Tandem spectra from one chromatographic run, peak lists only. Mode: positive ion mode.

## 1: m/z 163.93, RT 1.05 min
88.93[100]
133.96[61]
106.94[58]
134.93[57]
117.91[54]
97.70[49]
124.94[40]
156.93[38]
116.94[36]
118.47[35]
126.44[25]
93.79[11]

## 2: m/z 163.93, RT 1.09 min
133.95[100]
125.45[52]
124.05[37]
124.95[35]
137.41[34]
97.94[34]
116.94[34]
113.97[32]
120.05[29]
130.97[29]
156.93[29]
134.91[28]
106.94[27]
107.45[26]
131.98[25]
104.03[24]
125.06[24]
142.95[24]

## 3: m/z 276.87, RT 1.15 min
234.90[100]
134.91[77]
123.93[52]
174.89[50]
198.89[49]
217.85[49]
175.93[44]
212.87[43]
158.04[42]
180.92[42]
183.39[41]
158.97[40]
217.89[40]
216.90[39]
148.99[38]
162.78[37]
236.89[37]
63.76[36]

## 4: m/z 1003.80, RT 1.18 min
943.81[100]
944.77[73]
818.48[43]
612.91[35]
855.30[34]
921.86[34]
949.56[33]
869.80[30]
724.51[27]
943.96[26]
946.78[25]
398.40[22]
933.60[21]
880.51[20]
937.02[18]
49.15[11]
336.96[10]
184.75[5]

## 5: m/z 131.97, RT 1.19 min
116.91[100]
106.94[64]
118.91[62]
88.93[52]
107.44[48]
120.92[46]
115.94[43]
97.94[42]
97.99[27]
124.95[26]

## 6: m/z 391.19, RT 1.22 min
148.99[100]
382.65[44]
349.31[41]
89.14[36]
319.82[35]
184.40[35]
350.79[35]
283.82[33]
354.81[32]
101.93[31]
272.88[31]
293.06[31]
328.32[29]
358.83[29]
274.87[28]
94.98[26]
346.81[24]
199.83[20]

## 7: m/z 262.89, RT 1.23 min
226.88[100]
234.90[97]
70.59[66]
244.89[64]
173.05[59]
222.38[58]
231.38[58]
143.99[57]
190.88[57]
241.90[57]
126.98[55]
130.49[53]
144.48[52]
230.88[51]
110.95[50]
136.05[49]
262.89[48]
152.83[47]

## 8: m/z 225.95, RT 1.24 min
174.95[100]
127.92[54]
196.89[54]
138.94[52]
195.23[51]
96.93[49]
134.92[49]
184.93[49]
131.49[48]
110.46[44]
145.96[43]
148.94[40]
156.94[39]
97.98[38]
139.93[36]
116.90[34]
166.92[34]
184.12[22]

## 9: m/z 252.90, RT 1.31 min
234.90[100]
198.89[75]
235.90[38]
77.53[34]
197.18[34]
252.89[34]
134.15[33]
134.91[32]
112.99[31]
138.93[31]
216.85[31]
199.88[30]
147.43[30]
236.90[28]
127.17[28]
146.03[27]
152.92[27]
183.88[25]

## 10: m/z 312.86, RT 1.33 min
294.86[100]
258.85[55]
255.88[39]
175.52[37]
274.83[36]
254.82[35]
270.86[32]
209.90[32]
163.07[30]
202.40[30]
196.38[28]
264.86[27]
277.85[26]
295.86[26]
211.05[25]
278.86[25]
286.84[25]
259.00[24]

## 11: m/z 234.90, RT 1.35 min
234.90[100]
218.89[54]
122.94[44]
223.39[43]
124.97[41]
166.93[38]
207.91[38]
174.94[36]
78.07[35]
229.72[35]
140.89[34]
164.89[31]
208.88[31]
168.93[30]
198.89[30]
74.13[29]
216.90[29]
168.89[28]

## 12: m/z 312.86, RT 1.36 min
258.83[100]
276.86[88]
296.85[69]
295.86[65]
294.85[63]
130.98[53]
248.85[53]
59.13[51]
155.00[49]
181.44[49]
195.87[49]
260.92[49]
260.84[46]
53.61[45]
242.87[42]
281.82[39]
235.07[37]
263.86[37]

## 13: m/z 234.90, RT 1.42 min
234.90[100]
218.90[38]
199.89[37]
117.93[33]
53.04[33]
130.97[33]
180.88[31]
214.90[31]
165.87[30]
110.63[29]
185.89[29]
64.95[29]
148.92[29]
216.89[28]
156.94[28]
158.89[28]
146.94[26]
198.89[25]

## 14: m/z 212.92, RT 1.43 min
115.94[100]
106.94[87]
142.95[77]
124.95[48]
93.57[46]
124.85[44]
97.94[43]
156.93[43]
143.95[42]
134.91[39]
176.95[39]
134.45[38]
108.96[35]
118.44[35]
173.43[34]
72.52[31]
57.44[31]
132.88[31]

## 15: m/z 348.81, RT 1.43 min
263.82[100]
230.89[49]
251.84[49]
254.86[45]
166.92[43]
272.82[43]
214.90[42]
240.82[42]
186.86[41]
256.84[41]
195.86[39]
263.88[34]
290.82[32]
260.83[27]
244.87[16]

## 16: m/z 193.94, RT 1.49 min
134.91[100]
192.07[67]
116.91[54]
158.93[53]
116.80[51]
107.94[47]
170.92[47]
100.63[46]
163.92[46]
158.87[43]
101.93[41]
152.92[40]
161.02[39]
98.96[37]
160.93[36]
174.93[36]
140.93[32]
135.04[30]

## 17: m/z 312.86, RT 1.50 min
276.85[100]
277.84[40]
312.86[38]
275.86[38]
245.83[37]
145.08[35]
285.13[34]
151.97[32]
296.85[32]
135.95[31]
155.95[30]
302.80[29]
186.91[29]
204.97[29]
172.92[27]
257.18[27]
286.83[27]
312.81[26]

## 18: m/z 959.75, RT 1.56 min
959.77[100]
407.07[51]
959.81[44]
857.75[40]
959.72[34]
731.99[29]
845.40[29]
750.97[25]
921.84[25]
873.51[23]
956.44[23]
467.18[16]
818.17[15]
957.79[15]
706.91[10]
772.49[7]
357.82[5]

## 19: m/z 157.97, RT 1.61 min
133.95[100]
142.95[76]
134.91[67]
124.95[60]
97.94[45]
125.45[44]
116.44[44]
144.95[44]
135.57[43]
88.93[41]
89.43[39]
143.45[36]
149.93[36]
115.94[35]
143.95[35]
88.95[34]
98.98[33]
106.94[33]

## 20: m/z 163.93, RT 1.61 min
133.95[100]
142.95[82]
124.95[66]
88.93[52]
134.96[50]
108.94[49]
133.88[49]
140.99[49]
134.91[48]
97.94[42]
136.91[40]
134.08[36]
146.94[36]
133.47[35]
134.45[35]
128.79[33]
74.55[32]
133.99[31]

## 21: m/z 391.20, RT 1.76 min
148.99[100]
327.32[48]
300.81[43]
333.77[43]
204.91[40]
305.31[38]
330.10[34]
137.15[34]
370.83[29]
70.67[26]
314.78[26]
336.80[23]
378.89[23]
356.80[21]
370.79[13]
327.42[9]
366.90[5]

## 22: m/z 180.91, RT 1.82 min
116.91[100]
130.93[56]
111.94[50]
108.93[50]
95.63[49]
138.95[43]
142.96[41]
110.03[35]
158.94[34]
130.95[24]
101.43[16]
172.15[6]

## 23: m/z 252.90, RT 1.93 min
216.90[100]
234.91[73]
198.89[54]
173.91[41]
206.91[41]
134.92[34]
84.65[34]
176.87[34]
200.89[34]
196.88[33]
164.90[32]
148.93[32]
56.51[31]
125.97[30]
138.94[30]
210.95[30]
217.89[30]
236.90[28]

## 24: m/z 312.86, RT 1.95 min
294.86[100]
258.86[97]
276.85[82]
221.01[52]
196.98[46]
292.37[46]
270.87[44]
150.11[42]
56.70[41]
227.85[40]
225.84[38]
278.85[38]
309.89[38]
308.89[37]
295.87[36]
312.88[36]
224.85[35]
257.91[35]

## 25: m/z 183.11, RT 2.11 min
124.95[100]
133.95[95]
97.94[51]
104.94[50]
134.45[50]
163.93[50]
73.08[47]
106.95[47]
127.91[47]
154.92[45]
174.94[45]
124.44[44]
156.94[44]
132.58[43]
142.95[43]
125.05[42]
99.91[42]
115.94[41]

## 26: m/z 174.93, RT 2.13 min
174.93[100]
138.92[89]
156.93[81]
140.92[62]
136.92[39]
133.95[38]
98.96[37]
120.93[37]
49.56[35]
51.67[35]
134.33[35]
173.06[35]
52.87[34]
97.94[34]
125.43[34]
95.08[33]
134.91[33]
158.92[31]

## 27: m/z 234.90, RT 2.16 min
234.90[100]
199.88[69]
145.94[61]
104.60[50]
184.94[45]
182.89[44]
134.91[42]
198.91[41]
212.91[41]
180.89[40]
218.90[40]
132.92[39]
95.26[38]
122.23[38]
182.94[37]
178.88[35]
114.97[34]
116.88[34]

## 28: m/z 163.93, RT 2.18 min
154.92[100]
134.45[63]
106.94[61]
142.95[57]
124.95[51]
97.94[40]
93.81[39]
103.03[39]
115.94[38]
134.13[21]
64.46[17]
131.15[5]

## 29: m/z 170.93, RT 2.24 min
134.91[100]
116.91[88]
133.95[77]
88.94[53]
108.48[48]
104.27[48]
115.95[46]
135.94[43]
142.95[39]
122.50[37]
130.97[37]
135.92[37]
152.92[37]
129.98[35]
155.92[35]
84.88[34]
170.93[33]
124.53[32]

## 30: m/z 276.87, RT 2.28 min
234.90[100]
230.87[89]
152.92[82]
170.93[73]
134.91[69]
198.89[65]
216.89[63]
265.85[58]
246.90[55]
194.86[51]
182.62[49]
206.84[48]
236.91[48]
177.88[46]
180.92[44]
200.88[43]
163.92[42]
161.92[39]

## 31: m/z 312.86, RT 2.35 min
294.85[100]
276.85[50]
176.85[47]
55.13[44]
261.87[43]
136.94[40]
242.88[39]
261.98[39]
213.89[37]
240.88[37]
262.87[37]
269.88[37]
252.35[34]
122.81[33]
178.86[32]
278.84[31]
258.84[29]
130.97[28]

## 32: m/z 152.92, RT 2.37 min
116.90[100]
152.92[44]
134.90[27]

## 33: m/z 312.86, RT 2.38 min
294.85[100]
258.84[46]
224.86[42]
133.91[41]
296.86[34]
208.32[33]
254.83[32]
280.01[29]
192.38[27]
228.42[27]
237.61[27]
275.88[27]
130.98[27]
312.89[27]
217.06[26]
287.84[26]
291.34[25]
288.83[24]

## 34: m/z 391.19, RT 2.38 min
149.00[100]
51.07[60]
213.87[57]
273.79[57]
346.79[57]
106.85[55]
254.83[51]
321.79[46]
305.81[45]
148.96[44]
300.82[41]
302.86[41]
293.83[40]
359.29[40]
212.87[39]
302.94[39]
334.79[39]
335.05[39]

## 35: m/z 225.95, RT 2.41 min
156.94[100]
164.90[58]
148.91[42]
120.93[39]
104.94[36]
200.90[36]
109.02[35]
101.93[34]
168.88[34]
130.97[33]
194.04[33]
138.93[31]
166.92[31]
174.95[31]
184.93[31]
158.94[30]
164.95[29]
127.94[27]

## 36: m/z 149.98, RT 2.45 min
134.91[100]
52.50[43]
116.91[41]
115.91[32]
118.82[30]
118.86[12]

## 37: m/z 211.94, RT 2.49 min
133.95[100]
124.95[74]
104.94[38]
120.92[33]
127.92[33]
104.94[32]
97.94[29]
115.94[28]
122.94[28]
196.73[28]
143.45[26]
148.98[26]
172.93[26]
98.94[26]
142.95[25]
107.94[25]
134.91[25]
136.92[25]

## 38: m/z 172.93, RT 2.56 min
156.93[100]
115.94[82]
97.94[79]
134.91[79]
116.91[76]
138.92[76]
152.92[70]
129.40[48]
72.54[45]
172.94[45]
83.37[43]
150.95[43]
164.42[41]
106.94[39]
163.92[39]
47.30[39]
84.82[39]
118.91[39]

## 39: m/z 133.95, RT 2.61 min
124.95[100]
133.95[100]
116.91[61]
107.94[42]
94.90[40]
116.94[37]
72.70[35]
120.90[30]
97.93[28]
116.44[24]
101.65[17]
88.93[16]

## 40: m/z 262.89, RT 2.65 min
216.90[100]
174.12[62]
198.90[57]
198.88[56]
234.90[55]
97.97[53]
155.35[51]
236.89[50]
236.91[50]
237.69[50]
200.96[47]
182.94[42]
252.91[42]
237.90[41]
235.90[39]
182.87[38]
232.92[38]
203.05[37]

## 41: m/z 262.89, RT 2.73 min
234.90[100]
216.89[69]
182.95[50]
244.88[46]
232.91[39]
194.41[38]
198.88[38]
256.81[32]
162.43[31]
164.94[30]
220.90[29]
100.79[28]
200.89[26]
184.89[24]
224.88[23]
207.01[22]
262.88[22]
93.65[21]

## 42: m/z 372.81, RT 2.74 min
354.80[100]
304.81[62]
292.83[58]
134.92[57]
295.88[57]
319.80[53]
276.81[52]
259.40[49]
80.17[46]
337.80[46]
344.79[45]
372.81[44]
280.85[43]
356.84[43]
296.81[42]
300.83[42]
361.80[42]
233.07[41]

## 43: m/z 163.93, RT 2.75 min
142.95[100]
134.45[66]
154.46[57]
97.94[56]
110.04[54]
133.95[53]
53.38[48]
116.95[48]
88.93[47]
103.03[47]
153.95[47]
130.97[45]
152.91[45]
124.94[44]
140.00[44]
141.00[44]
120.89[41]
146.93[36]

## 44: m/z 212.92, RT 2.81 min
142.96[100]
133.95[99]
106.94[61]
97.94[60]
175.95[59]
194.87[59]
138.92[58]
120.91[57]
124.94[57]
126.94[56]
122.92[55]
125.45[54]
125.96[54]
134.92[54]
155.43[54]
136.45[53]
70.03[51]
174.95[47]

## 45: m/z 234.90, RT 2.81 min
234.90[100]
204.40[52]
176.88[40]
174.95[39]
104.94[35]
120.93[35]
145.93[33]
156.98[33]
187.03[33]
198.87[33]
205.89[33]
183.87[32]
232.93[32]
217.91[31]
99.85[30]
156.94[30]
190.91[30]
198.90[30]

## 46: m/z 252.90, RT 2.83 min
216.89[100]
234.89[80]
198.89[59]
236.90[43]
169.29[39]
191.90[39]
149.88[38]
109.23[36]
165.20[36]
245.28[36]
99.63[35]
234.92[35]
200.88[34]
195.36[34]
182.89[33]
204.91[32]
214.85[31]
136.04[29]

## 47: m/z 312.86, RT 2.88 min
258.84[100]
294.85[86]
290.84[56]
207.04[54]
259.31[47]
294.88[46]
171.98[45]
149.02[45]
234.85[44]
259.84[42]
278.85[41]
223.89[39]
236.91[37]
143.00[36]
216.35[36]
250.87[36]
236.80[35]
227.02[35]

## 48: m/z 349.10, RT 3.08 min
349.11[100]
214.87[27]
270.85[24]
237.43[21]
252.82[19]
239.88[19]
211.93[18]
212.87[18]
198.95[18]
272.82[18]
221.99[18]
255.83[18]
322.01[17]
191.91[16]
274.82[16]
299.84[16]
222.91[15]
291.84[15]

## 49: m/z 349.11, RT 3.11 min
349.12[100]
201.43[30]
337.82[27]
272.90[26]
242.40[25]
252.60[25]
276.80[24]
272.84[23]
241.91[22]
273.34[22]
349.17[22]
276.86[20]
163.09[19]
291.34[19]
158.90[19]
184.90[18]
282.34[18]
231.95[17]

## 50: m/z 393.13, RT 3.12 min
393.14[100]
336.15[34]
346.80[31]
354.82[26]
149.00[22]
386.93[22]
141.04[21]
329.26[21]
369.06[20]
337.85[19]
391.11[19]
318.81[18]
368.81[18]
161.00[17]
276.94[17]
360.04[16]
359.83[15]
304.82[9]

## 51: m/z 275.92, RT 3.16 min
198.88[100]
216.89[73]
234.90[59]
153.66[44]
134.91[41]
167.88[41]
76.04[40]
152.92[40]
192.93[39]
134.68[36]
232.56[36]
235.92[36]
145.89[36]
66.80[35]
221.88[35]
242.86[33]
180.91[33]
46.32[31]

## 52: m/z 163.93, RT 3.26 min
142.96[100]
116.90[90]
89.44[62]
50.75[58]
97.94[55]
143.95[55]
120.91[49]
136.96[48]
101.94[38]
121.05[38]
139.00[36]
121.99[35]
100.97[30]
121.94[30]
106.04[29]
82.85[5]

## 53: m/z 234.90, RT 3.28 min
234.90[100]
198.89[91]
208.88[84]
99.36[60]
48.00[51]
138.94[51]
133.51[50]
101.94[50]
160.87[46]
134.91[45]
186.24[45]
199.89[45]
173.90[44]
174.94[44]
150.93[43]
199.05[43]
216.88[42]
194.87[41]

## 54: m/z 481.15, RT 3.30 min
481.15[100]
141.02[13]
348.35[13]
424.26[11]
264.91[10]
386.23[9]
134.98[9]
213.40[9]
222.83[8]
337.84[8]
317.35[8]
392.77[8]
394.74[8]
271.51[7]
167.85[7]
300.86[7]
436.01[6]
444.72[6]

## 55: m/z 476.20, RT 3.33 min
133.06[100]
324.63[66]
386.05[66]
134.06[61]
229.09[55]
121.60[51]
409.31[49]
325.71[48]
301.85[47]
432.76[46]
185.01[45]
177.08[44]
378.36[44]
327.85[41]
413.79[41]
440.14[40]
301.33[39]
322.85[38]

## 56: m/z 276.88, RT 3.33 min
234.90[100]
216.89[87]
198.89[68]
255.83[57]
173.53[55]
111.53[54]
204.93[50]
155.88[49]
134.93[47]
52.70[45]
91.32[45]
113.03[45]
208.89[45]
217.90[44]
152.92[41]
130.98[40]
252.91[40]
101.93[37]

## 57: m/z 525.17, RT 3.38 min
525.17[100]
131.60[70]
324.32[52]
324.01[47]
492.19[47]
63.60[45]
330.41[45]
460.72[45]
434.10[44]
49.54[39]
334.47[39]
412.77[39]
398.04[38]
400.27[37]
215.73[36]
356.78[36]
426.77[34]
506.49[34]

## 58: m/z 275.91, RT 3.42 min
234.90[100]
216.89[87]
180.88[53]
152.91[47]
201.00[47]
134.91[46]
212.88[43]
235.86[43]
106.06[41]
116.90[41]
115.86[41]
217.89[41]
235.89[39]
196.88[35]
207.84[35]
210.90[35]
195.87[34]
230.19[34]

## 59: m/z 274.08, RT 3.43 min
234.90[100]
216.89[85]
274.10[53]
198.92[51]
252.91[51]
262.49[49]
186.88[48]
257.91[45]
162.91[44]
198.96[43]
200.90[43]
269.86[42]
198.89[41]
271.87[41]
230.88[40]
239.89[40]
177.96[39]
204.89[38]

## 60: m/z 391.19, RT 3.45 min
148.99[100]
272.89[74]
216.85[52]
365.83[45]
354.82[42]
261.36[41]
330.16[41]
287.55[36]
389.19[36]
304.09[35]
331.15[34]
391.10[33]
288.89[29]
291.78[28]
337.07[25]
352.05[25]
207.32[24]
205.59[15]

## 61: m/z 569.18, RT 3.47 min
569.18[100]
569.25[11]
469.22[8]
261.99[7]
415.94[7]
88.10[6]
538.75[6]
400.78[6]
404.41[6]
268.07[6]
335.04[6]
547.40[6]
569.29[6]
184.03[6]
241.02[6]
471.88[6]
440.71[5]
567.20[5]

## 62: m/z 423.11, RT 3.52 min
205.09[100]
241.01[60]
178.08[54]
243.07[37]
366.74[36]
162.02[32]
322.81[32]
185.06[25]
420.11[24]
265.02[23]
325.78[23]
68.57[22]
336.79[22]
181.01[21]
263.07[21]
119.01[21]
223.10[21]
321.14[21]

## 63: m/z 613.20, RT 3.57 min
613.20[100]
401.18[26]
572.72[26]
133.06[26]
555.33[26]
68.47[22]
448.77[21]
477.27[21]
540.12[19]
595.01[19]
447.06[18]
380.86[17]
406.78[17]
404.55[16]
525.18[15]
532.64[13]
134.89[13]
508.63[12]

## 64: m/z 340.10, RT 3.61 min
340.10[100]
337.59[86]
340.17[86]
290.90[84]
242.85[77]
337.09[75]
296.35[71]
312.35[71]
293.86[70]
223.96[69]
177.08[66]
332.16[65]
261.85[62]
310.35[62]
176.90[58]
194.85[57]
202.98[57]
304.05[57]

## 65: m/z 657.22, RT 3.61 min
657.22[100]
471.70[19]
384.78[18]
513.30[16]
423.99[16]
132.04[15]
627.68[14]
175.01[14]
459.22[13]
133.95[13]
546.65[13]
512.70[12]
515.16[11]
574.65[11]
606.72[11]
575.68[11]
607.91[10]
657.35[10]

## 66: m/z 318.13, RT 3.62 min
205.09[100]
230.88[25]
296.36[25]
261.85[23]
160.00[21]
216.90[20]
269.86[20]
100.54[20]
232.87[20]
261.35[19]
260.07[18]
260.83[18]
178.08[17]
249.05[16]
318.05[16]
131.95[16]
158.02[15]
165.02[15]

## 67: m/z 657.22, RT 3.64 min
657.22[100]
499.32[38]
460.78[36]
269.08[33]
475.94[33]
237.05[29]
538.60[27]
575.62[27]
414.88[25]
605.81[25]
380.77[25]
331.11[23]
494.83[22]
406.80[21]
477.73[21]
478.73[21]
604.22[20]
457.71[19]

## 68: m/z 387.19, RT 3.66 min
205.08[100]
178.08[26]
207.05[13]
206.09[13]
246.44[12]
359.85[11]
273.87[11]
148.99[11]
74.05[10]
116.05[10]
127.02[10]
277.30[10]
63.45[10]
180.09[9]
100.70[9]
113.78[9]
253.06[9]
89.75[9]

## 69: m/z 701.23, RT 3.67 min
701.23[100]
461.84[27]
522.16[25]
701.33[22]
559.60[19]
480.76[19]
606.66[19]
401.06[18]
489.29[17]
568.67[17]
424.35[16]
364.83[16]
546.35[16]
407.16[15]
617.58[15]
247.04[14]
527.72[13]
680.31[13]

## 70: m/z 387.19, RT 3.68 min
205.09[100]
178.08[29]
206.09[12]
60.04[4]

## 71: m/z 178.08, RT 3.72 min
140.93[100]
133.95[64]
88.93[62]
97.97[60]
68.99[56]
158.94[52]
112.96[51]
105.18[50]
48.98[49]
138.43[48]
162.94[47]
122.92[46]
116.90[44]
173.95[44]
102.12[40]
141.31[40]
136.95[39]
57.64[37]

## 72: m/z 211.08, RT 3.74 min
133.95[100]
124.95[93]
202.09[36]
138.90[30]
115.94[29]
168.95[29]
97.94[28]
118.05[28]
125.45[28]
143.46[28]
184.92[28]
124.93[27]
142.95[27]
144.81[27]
45.69[27]
188.97[27]
127.91[26]
186.05[24]

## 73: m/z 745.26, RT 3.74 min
745.25[100]
558.66[38]
274.20[32]
608.68[31]
372.77[30]
544.65[29]
134.97[28]
618.76[28]
340.94[26]
566.69[26]
133.05[26]
678.59[25]
175.00[24]
639.85[22]
692.04[22]
575.62[20]
688.61[19]
742.17[14]

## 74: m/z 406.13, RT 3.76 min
406.12[100]
338.50[15]
188.58[14]
403.13[14]
266.32[13]
341.77[13]
362.60[13]
144.04[12]
311.30[12]
129.07[12]
259.45[12]
403.60[12]
387.06[11]
134.06[11]
347.34[11]
280.54[11]
177.08[10]
301.84[10]

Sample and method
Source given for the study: Bryozoans and Tunicates
Mass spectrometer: maXis
Study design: Benthic interaction samples (mostly bryozoans and tunicates) were collected from ARMS plates in Moorea.
Preparation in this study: Extracted with ethyl acetate and methanol; UPLC-MS/MS on a Bruker maXis qTOF.
Sample: method: UPLC-MS/MS qTOF maXis; setting: ARMS plates, Moorea, Pacific Ocean; extract: ethyl acetate and methanol
Title: Moorea Interactions 2014 UPLC-MS/MS qTOF Maxis
Tags: Test complete submission
